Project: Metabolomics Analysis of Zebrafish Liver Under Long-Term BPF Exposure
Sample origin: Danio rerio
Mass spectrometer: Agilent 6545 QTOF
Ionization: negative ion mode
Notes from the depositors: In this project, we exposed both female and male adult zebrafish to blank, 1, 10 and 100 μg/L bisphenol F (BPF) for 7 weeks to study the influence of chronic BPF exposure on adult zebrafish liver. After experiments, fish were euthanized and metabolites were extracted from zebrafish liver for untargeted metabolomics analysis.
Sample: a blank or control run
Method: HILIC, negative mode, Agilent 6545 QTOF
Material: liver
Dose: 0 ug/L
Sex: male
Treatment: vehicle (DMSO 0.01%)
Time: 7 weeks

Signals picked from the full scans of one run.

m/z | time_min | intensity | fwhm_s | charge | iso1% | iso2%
99.0 | 0.36 | 4.2e2 | 25 | - | - | -
119.0 | 0.41 | 1.2e4 | 4 | - | - | -
119.0 | 0.49 | 1.2e4 | 9 | - | - | -
261.9 | 0.61 | 5.4e2 | 6 | - | - | -
311.2 | 0.62 | 7.9e2 | 6 | - | - | -
157.1 | 0.62 | 5.0e2 | 8 | - | - | -
279.9 | 0.62 | 3.9e2 | 6 | - | - | -
143.1 | 0.62 | 3.8e2 | 9 | - | - | -
101.1 | 0.62 | 3.7e2 | 14 | - | - | -
115.1 | 0.69 | 5.8e2 | 19 | - | - | -
97.0 | 0.71 | 7.1e2 | 31 | - | - | -
208.9 | 0.72 | 7.5e2 | 16 | - | - | -
335.9 | 0.74 | 4.2e2 | 10 | - | - | -
250.0 | 0.76 | 6.3e2 | 27 | - | - | -
210.9 | 0.76 | 3.8e2 | 15 | - | - | -
104.0 | 0.77 | 1.8e3 | 21 | - | - | -
169.1 | 0.77 | 7.0e2 | 17 | - | - | -
83.0 | 0.77 | 6.1e2 | 18 | - | - | -
343.1 | 0.77 | 5.4e2 | 14 | - | - | -
136.0 | 0.77 | 4.1e2 | 18 | - | - | -
89.0 | 0.79 | 8.0e2 | 18 | - | - | -
157.1 | 0.79 | 4.8e2 | 6 | - | - | -
293.1 | 0.79 | 4.8e2 | 5 | - | - | -
256.2 | 0.79 | 4.0e2 | 6 | - | - | -
173.0 | 0.81 | 3.1e3 | 16 | 1 | 12 | -
336.9 | 0.81 | 1.2e3 | 16 | - | - | -
171.0 | 0.81 | 7.2e2 | 18 | - | - | -
154.9 | 0.82 | 5.6e2 | 16 | - | - | -
258.9 | 0.82 | 4.9e2 | 16 | - | - | -
485.1 | 0.82 | 4.5e2 | 15 | - | - | -
509.3 | 0.90 | 6.9e4 | 5 | 1 | 21 | 4
507.3 | 0.90 | 8.0e2 | 5 | - | - | -
865.5 | 0.92 | 1.3e5 | 6 | 1 | 44 | 13
473.3 | 0.92 | 7.3e3 | 7 | 1 | 25 | -
535.3 | 0.92 | 1.0e3 | 5 | - | - | -
489.3 | 0.92 | 9.6e2 | 6 | - | - | -
525.3 | 0.92 | 6.6e2 | 6 | - | - | -
465.3 | 0.92 | 5.6e2 | 5 | - | - | -
311.2 | 0.94 | 8.4e3 | 8 | 1 | 17 | 5
325.2 | 0.94 | 6.9e3 | 9 | 1 | 18 | 6
339.2 | 0.94 | 4.6e3 | 8 | 1 | 20 | -
265.1 | 0.94 | 3.7e3 | 7 | 1 | 11 | -
298.9 | 0.94 | 2.7e3 | 6 | - | - | -
773.5 | 0.94 | 1.0e3 | 5 | - | - | -
279.2 | 0.94 | 9.4e2 | 7 | - | - | -
793.6 | 0.94 | 6.9e2 | 6 | - | - | -
321.2 | 0.95 | 4.0e3 | 8 | 1 | 15 | -
297.2 | 0.95 | 2.5e3 | 8 | 1 | 20 | -
309.2 | 0.95 | 1.4e3 | 9 | - | - | -
388.2 | 0.95 | 6.5e2 | 4 | - | - | -
591.4 | 0.95 | 4.1e2 | 6 | - | - | -
283.3 | 0.97 | 7.6e4 | 3 | - | - | -
281.2 | 0.97 | 3.0e4 | 4 | 1 | 16 | -
605.4 | 0.97 | 7.4e3 | 5 | 1 | 29 | -
362.2 | 0.97 | 3.9e3 | 5 | 1 | 19 | -
229.1 | 0.97 | 2.0e3 | 6 | - | - | -
285.3 | 0.97 | 8.5e2 | 3 | - | - | -
719.5 | 0.97 | 8.3e2 | 4 | - | - | -
524.3 | 0.97 | 7.4e2 | 7 | - | - | -
349.3 | 0.97 | 7.1e2 | 7 | - | - | -
386.2 | 0.97 | 6.5e2 | 7 | - | - | -
331.3 | 0.97 | 5.5e2 | 9 | - | - | -
370.0 | 0.97 | 5.3e2 | 6 | - | - | -
310.3 | 0.97 | 5.2e2 | 5 | - | - | -
115.1 | 0.97 | 5.0e2 | 8 | - | - | -
327.2 | 0.99 | 1.1e5 | 6 | 1 | 10 | 6
249.0 | 0.99 | 4.6e4 | 28 | - | - | -
301.2 | 0.99 | 1.4e4 | 7 | 1 | 17 | -
834.5 | 0.99 | 1.1e4 | 8 | 1 | 40 | 18
806.5 | 0.99 | 6.6e3 | 7 | 1 | 41 | 19
303.2 | 0.99 | 4.4e3 | 8 | 1 | 21 | 28
909.5 | 0.99 | 2.2e3 | 7 | 1 | 42 | -
832.5 | 0.99 | 8.9e2 | 6 | 1 | 53 | -
307.3 | 0.99 | 8.8e2 | 6 | - | - | -
862.6 | 0.99 | 7.4e2 | 7 | 1 | 49 | -
860.5 | 0.99 | 7.0e2 | 7 | 1 | 78 | -
332.2 | 0.99 | 6.9e2 | 6 | - | - | -
309.2 | 0.99 | 6.8e2 | 10 | - | - | -
820.5 | 0.99 | 4.8e2 | 6 | - | - | -
279.2 | 1.00 | 2.9e4 | 7 | 1 | 14 | -
883.5 | 1.00 | 2.6e4 | 6 | 1 | 38 | -
885.6 | 1.00 | 2.4e4 | 6 | 1 | 31 | 7
429.4 | 1.00 | 1.4e4 | 6 | 1 | 26 | 4
881.5 | 1.00 | 5.6e3 | 6 | 1 | 44 | -
454.2 | 1.00 | 3.8e3 | 6 | 1 | 25 | -
253.2 | 1.00 | 2.1e3 | 8 | 1 | 20 | -
277.2 | 1.00 | 1.6e3 | 8 | - | - | -
907.5 | 1.00 | 1.5e3 | 6 | 1 | 49 | -
911.6 | 1.00 | 1.4e3 | 7 | - | - | -
434.2 | 1.00 | 1.1e3 | 8 | - | - | -
326.2 | 1.00 | 8.6e2 | 4 | - | - | -
499.3 | 1.00 | 7.9e2 | 5 | - | - | -
408.2 | 1.00 | 7.6e2 | 6 | - | - | -
269.2 | 1.00 | 6.2e2 | 8 | - | - | -
388.2 | 1.00 | 6.0e2 | 4 | - | - | -
655.4 | 1.00 | 5.7e2 | 7 | - | - | -
271.2 | 1.00 | 5.0e2 | 7 | - | - | -
905.5 | 1.00 | 4.2e2 | 5 | - | - | -
879.5 | 1.00 | 3.7e2 | 9 | - | - | -
897.5 | 1.00 | 3.7e2 | 5 | - | - | -
